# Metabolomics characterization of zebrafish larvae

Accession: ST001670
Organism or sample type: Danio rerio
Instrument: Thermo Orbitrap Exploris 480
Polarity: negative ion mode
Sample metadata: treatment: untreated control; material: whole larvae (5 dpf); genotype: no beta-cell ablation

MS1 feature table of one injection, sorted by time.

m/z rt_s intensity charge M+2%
117.019 215 1.8e5 - -
222.983 215 1.6e5 - -
236.981 215 1.1e5 - -
256.013 215 1.1e5 - -
371.105 215 8.1e4 - -
606.311 215 7.0e4 - -
514.307 216 6.5e4 - -
272.026 217 2.1e5 - -
270.009 217 7.5e4 - -
96.922 217 7.2e4 - -
220.971 217 6.4e4 - -
273.020 218 6.3e5 - -
92.928 218 5.9e5 - -
94.925 218 3.8e5 - -
293.055 218 2.9e5 - -
169.834 218 2.4e5 - -
167.837 218 2.1e5 - -
171.832 218 1.5e5 - -
215.129 219 3.4e5 - -
295.052 219 9.9e4 - -
315.075 219 9.6e4 - -
591.378 219 8.6e4 - -
163.040 219 7.6e4 - -
250.996 219 7.5e4 - -
222.091 219 7.4e4 - -
344.906 219 7.2e4 - -
576.286 219 2.4e5 - -
194.906 219 2.0e5 - -
332.059 219 1.2e5 - -
861.503 219 1.1e5 1 35
178.087 219 9.5e4 - -
526.293 219 8.3e4 - -
563.347 220 4.6e5 1 -
525.282 220 2.2e5 - -
234.063 220 2.1e5 - -
222.066 220 7.6e4 - -
450.299 220 7.2e4 - -
302.066 220 7.0e4 - -
117.027 221 4.5e5 - -
134.865 221 1.8e5 - -
